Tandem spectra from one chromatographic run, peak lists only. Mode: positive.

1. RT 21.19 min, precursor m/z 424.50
major (above 25% of base peak): 359.294	375.295	383.289	385.308	387.323	401.305	403.322	404.323	405.327	413.225	413.320	415.353	419.319	421.335

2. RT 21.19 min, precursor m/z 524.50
major (above 25% of base peak): 457.371	473.366	475.382	491.375	493.389	501.396	502.398	503.326	505.334	507.353	513.357	515.371	517.386	519.406

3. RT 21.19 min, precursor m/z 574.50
major (above 25% of base peak): 371.231	519.409	551.363	555.353	556.355	557.370	558.374	559.396	560.403	561.412	569.303	570.463	571.336	571.468

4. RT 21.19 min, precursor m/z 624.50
major (above 25% of base peak): 355.071	437.213	601.382	603.411	605.430	607.348	610.186	611.185	611.341	613.333	614.484	615.343	615.480	619.481

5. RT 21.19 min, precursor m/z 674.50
major (above 25% of base peak): 651.441	657.424	658.514	659.518	661.407	663.434	664.449	665.441	669.416 | minor (below 25%): 459.286	650.450	660.520	667.442	671.436

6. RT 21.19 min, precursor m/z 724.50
major (above 25% of base peak): 184.074	309.278	701.408	702.537	703.445	703.548	705.546	706.485	707.446	709.435	710.460	713.466	716.475	717.473

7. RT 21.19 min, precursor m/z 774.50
major (above 25% of base peak): 184.072	309.278	758.232	759.221	760.232	760.503	760.573	761.555	767.493	768.494	769.475	770.522	772.547 | minor (below 25%): 765.481

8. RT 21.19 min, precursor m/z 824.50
major (above 25% of base peak): 309.282	804.537	811.519	812.529	815.529	815.671	816.581	818.528	820.495	821.553 | minor (below 25%): 184.074	806.576	810.565	814.542

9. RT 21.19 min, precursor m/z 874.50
major (above 25% of base peak): 850.649	853.511	854.534	855.562	856.573	857.570	860.534	861.493	863.544	869.593	869.999	870.575	871.078	871.540

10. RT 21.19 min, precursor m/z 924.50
major (above 25% of base peak): 529.264	900.582	901.594	902.463	905.539	907.501	908.480	909.614	911.537	914.587	916.553	917.590	922.029	922.617

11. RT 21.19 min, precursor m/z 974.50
major (above 25% of base peak): 503.330	505.329	511.333	519.293	529.338	953.501	953.757	957.618	959.478	961.599	962.699	964.710	965.674	967.488

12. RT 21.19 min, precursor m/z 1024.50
major (above 25% of base peak): 529.332	531.355	545.318	547.334	551.315	553.330	569.288	1005.715	1007.646	1012.609	1015.648	1017.586	1019.711	1021.709

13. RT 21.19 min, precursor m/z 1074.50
major (above 25% of base peak): 567.278	571.321	598.365	1050.585	1055.715	1057.646	1062.756	1063.560	1064.658	1065.659	1068.656	1069.634	1071.590	1072.707

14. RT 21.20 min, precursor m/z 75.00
major (above 25% of base peak): 59.048 | minor (below 25%): 53.001	53.038	55.051	60.049	60.081	61.027	65.036	67.055	68.046	69.043	70.064	72.078	73.062

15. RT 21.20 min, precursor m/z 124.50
major (above 25% of base peak): 58.066	59.050	65.039	72.082	73.066	93.055	107.074	108.083	118.087	122.096 | minor (below 25%): 55.056	77.039	121.031	121.081

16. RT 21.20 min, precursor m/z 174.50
major (above 25% of base peak): 149.024	158.156 | minor (below 25%): 57.071	59.050	73.066	77.039	91.053	93.070	102.092	150.025	158.098	162.113	170.097	171.095

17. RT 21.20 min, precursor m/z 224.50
major (above 25% of base peak): 149.022	205.156	207.169	220.181 | minor (below 25%): 107.083	119.086	121.027	121.099	159.064	177.052	177.126	203.061	217.106	219.175

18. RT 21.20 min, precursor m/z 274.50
major (above 25% of base peak): 149.022 | minor (below 25%): 57.069	81.069	95.085	121.028	150.025	151.026	201.048	205.086	251.198	256.298	259.206	270.279	271.283

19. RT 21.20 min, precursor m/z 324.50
major (above 25% of base peak): 91.054	112.893	147.079	151.097	253.220	277.213	297.245	301.140	304.302	311.261	315.233	317.118	319.131	319.270

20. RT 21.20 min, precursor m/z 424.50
major (above 25% of base peak): 239.149	359.295	375.317	377.306	383.292	385.312	387.323	401.313	403.323	405.338	415.355	417.323	419.316	421.336

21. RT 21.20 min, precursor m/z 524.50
major (above 25% of base peak): 473.361	475.377	491.374	501.393	502.395	503.324	504.325	505.328	507.351	509.375	513.355	515.368	517.383	519.403

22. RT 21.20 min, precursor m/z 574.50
major (above 25% of base peak): 371.229	551.356	555.351	557.367	558.367	559.396	560.399	561.414	570.463	571.341	571.460 | minor (below 25%): 519.404	550.629	569.304

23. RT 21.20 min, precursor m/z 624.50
major (above 25% of base peak): 355.071	415.257	437.220	511.290	603.409	605.426	607.349	610.188	611.186	612.178	613.341	614.486	615.489	621.408

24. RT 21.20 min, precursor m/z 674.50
major (above 25% of base peak): 459.280	650.447	657.438	658.514	659.413	659.519	661.411	663.442	664.443	665.438 | minor (below 25%): 651.459	652.435	655.400	667.405

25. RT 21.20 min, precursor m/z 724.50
major (above 25% of base peak): 184.073	701.387	702.423	702.540	703.404	703.560	705.432	708.484	709.375	709.448	713.475	716.497	718.493	719.560

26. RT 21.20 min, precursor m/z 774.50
major (above 25% of base peak): 184.072	309.279	751.492	752.498	758.220	759.233	760.508	760.590	761.563	762.533	763.394	767.505	768.503	769.508

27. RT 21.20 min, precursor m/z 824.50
major (above 25% of base peak): 184.074	309.283	801.512	801.619	804.545	805.041	805.554	808.533	811.527	812.526	814.562	817.563	818.554	822.474

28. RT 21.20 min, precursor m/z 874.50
major (above 25% of base peak): 709.246	852.540	853.509	855.552	856.537	857.520	859.456	859.556	863.544	865.579	868.469	869.495	871.431	871.572

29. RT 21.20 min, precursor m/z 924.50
major (above 25% of base peak): 901.583	905.502	906.262	907.501	908.237	909.546	911.567	911.617	913.565	913.643	915.625	921.569	922.021	922.980

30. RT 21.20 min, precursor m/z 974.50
major (above 25% of base peak): 503.309	525.297	529.319	531.338	543.288	951.619	959.560	965.503	965.705	966.690	967.497	968.177	969.663	970.641

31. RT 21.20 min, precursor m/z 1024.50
major (above 25% of base peak): 541.294	547.339	567.286	569.303	1002.694	1004.575	1005.641	1006.987	1011.736	1012.548	1013.547	1014.768	1018.692	1019.706

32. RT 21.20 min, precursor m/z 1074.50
major (above 25% of base peak): 560.316	567.282	607.267	1050.707	1053.689	1058.623	1059.535	1059.677	1060.546	1062.490	1062.742	1066.554	1067.635	1071.725

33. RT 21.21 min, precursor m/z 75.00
major (above 25% of base peak): 59.048 | minor (below 25%): 52.031	53.002	53.038	58.029	58.062	60.046	60.078	61.027	65.041	69.043	70.065	72.044	73.063

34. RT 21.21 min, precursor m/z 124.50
major (above 25% of base peak): 58.065	59.049	65.039	73.066	77.039	91.055	118.085	122.097 | minor (below 25%): 59.073	72.081	79.056	107.072	108.081	121.030

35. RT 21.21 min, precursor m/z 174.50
major (above 25% of base peak): 149.025	158.156 | minor (below 25%): 55.055	57.070	73.065	91.057	93.069	102.091	128.063	135.106	151.111	158.101	162.124	163.040

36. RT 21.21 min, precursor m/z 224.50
major (above 25% of base peak): 149.024	177.055	205.159	220.184 | minor (below 25%): 93.068	117.069	119.086	129.070	159.066	173.082	203.143	206.166	217.110	219.176

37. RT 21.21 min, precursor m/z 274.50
major (above 25% of base peak): 149.025 | minor (below 25%): 57.070	81.072	95.085	107.086	121.030	150.028	201.047	205.088	251.204	253.215	255.175	256.302	270.283

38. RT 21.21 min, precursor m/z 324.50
major (above 25% of base peak): 112.896	133.098	135.116	147.080	151.099	277.216	285.238	287.237	301.140	304.298	307.264	311.256	312.267	317.126

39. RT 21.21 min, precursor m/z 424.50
major (above 25% of base peak): 185.080	239.151	375.303	377.307	385.313	389.322	401.314	403.325	405.334	413.330	415.361	417.315	419.319	421.338

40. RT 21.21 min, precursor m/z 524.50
major (above 25% of base peak): 457.371	475.384	491.375	493.393	501.398	502.402	503.330	505.337	507.357	509.382	513.358	515.374	517.391	519.407

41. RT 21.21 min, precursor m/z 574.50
major (above 25% of base peak): 371.227	519.408	551.349	555.349	557.368	558.372	559.394	560.401	561.408	565.353	569.309	570.462	571.342	571.458

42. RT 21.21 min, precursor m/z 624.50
major (above 25% of base peak): 355.073	415.256	437.217	511.291	603.409	605.432	607.351	610.190	611.187	611.358	612.183	614.488	615.484	619.434

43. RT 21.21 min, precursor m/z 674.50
major (above 25% of base peak): 650.443	651.442	657.438	658.504	659.420	659.507	661.405	663.439	664.439	665.428	666.434	667.418	672.441 | minor (below 25%): 669.402

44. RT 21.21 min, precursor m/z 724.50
major (above 25% of base peak): 184.073	309.279	701.407	702.536	703.542	704.562	707.409	715.408	716.480	718.489	722.491 | minor (below 25%): 705.444	706.541	713.432

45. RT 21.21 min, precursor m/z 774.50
major (above 25% of base peak): 184.074	309.281	758.235	760.217	760.520	761.017	761.566	767.492	768.505	770.514	771.512	772.583 | minor (below 25%): 760.599	763.476

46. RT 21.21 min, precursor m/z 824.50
major (above 25% of base peak): 309.280	804.546	811.515	812.531	815.693 | minor (below 25%): 184.076	805.528	806.574	810.571	812.606	814.554	815.529	818.502	822.494

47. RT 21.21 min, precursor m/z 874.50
major (above 25% of base peak): 851.493	852.560	853.532	855.561	856.544	858.484	858.693	863.708	864.529	866.520	869.538	870.585	871.506	872.589

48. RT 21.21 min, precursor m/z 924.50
major (above 25% of base peak): 475.322	505.331	527.312	902.608	904.492	906.502	906.654	908.267	909.548	910.640	911.616	913.544	921.989	922.985

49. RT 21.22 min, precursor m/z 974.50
major (above 25% of base peak): 501.311	503.330	505.333	514.360	525.302	529.327	531.345	541.274	561.409	569.313	952.566	953.506	956.637	959.588

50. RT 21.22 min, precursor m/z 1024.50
major (above 25% of base peak): 519.300	529.322	531.358	541.285	551.322	555.349	559.390	569.297	1001.573	1008.656	1013.578	1017.681	1018.685	1021.708

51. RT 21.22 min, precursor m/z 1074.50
major (above 25% of base peak): 557.357	569.309	591.331	1050.791	1054.872	1057.635	1058.714	1059.259	1061.590	1062.681	1064.694	1067.581	1068.628	1068.862

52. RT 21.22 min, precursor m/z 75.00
major (above 25% of base peak): 59.048 | minor (below 25%): 50.014	51.023	53.002	53.039	55.054	58.031	60.044	61.033	63.997	65.038	67.055	69.043	70.064

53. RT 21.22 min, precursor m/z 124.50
major (above 25% of base peak): 58.065	59.049	65.038	73.065	91.053	118.085	121.027 | minor (below 25%): 55.054	72.080	77.038	79.054	93.055	106.065	122.096

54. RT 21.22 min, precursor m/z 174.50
major (above 25% of base peak): 149.021	158.153 | minor (below 25%): 57.069	59.049	91.052	102.089	135.042	135.100	145.065	150.026	157.082	161.097	162.108	163.037

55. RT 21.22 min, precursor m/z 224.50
major (above 25% of base peak): 149.022	205.157	207.165	220.181 | minor (below 25%): 93.069	131.084	145.100	161.093	177.055	204.141	206.163	217.106	219.174	221.154

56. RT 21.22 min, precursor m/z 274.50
major (above 25% of base peak): 149.024 | minor (below 25%): 57.071	81.068	95.087	107.084	121.030	121.100	150.027	201.046	205.087	206.095	254.250	256.303	270.281

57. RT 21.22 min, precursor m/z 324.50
major (above 25% of base peak): 135.118	147.081	151.096	253.213	263.230	301.146	303.227	304.299	305.293	309.224	311.257	313.236	317.111	319.282

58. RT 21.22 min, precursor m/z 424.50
major (above 25% of base peak): 239.151	359.296	361.304	377.307	383.295	385.310	389.319	401.312	403.327	405.314	413.337	415.351	419.316	421.346

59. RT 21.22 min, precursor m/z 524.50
major (above 25% of base peak): 327.207	475.386	491.376	493.393	501.399	502.403	503.331	505.335	507.358	509.384	513.362	515.376	517.391	519.408

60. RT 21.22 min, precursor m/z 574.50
major (above 25% of base peak): 371.228	550.629	551.346	555.351	556.353	557.366	558.371	559.393	560.398	561.408	563.354	569.305	570.457	571.335

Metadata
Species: Homo sapiens
MS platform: TripleTOF 5600+
Study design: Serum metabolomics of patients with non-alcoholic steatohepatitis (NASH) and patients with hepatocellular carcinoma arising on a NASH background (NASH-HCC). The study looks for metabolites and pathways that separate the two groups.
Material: serum
Method: SWATH positive mode
Clinical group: NASH with hepatocellular carcinoma
Study: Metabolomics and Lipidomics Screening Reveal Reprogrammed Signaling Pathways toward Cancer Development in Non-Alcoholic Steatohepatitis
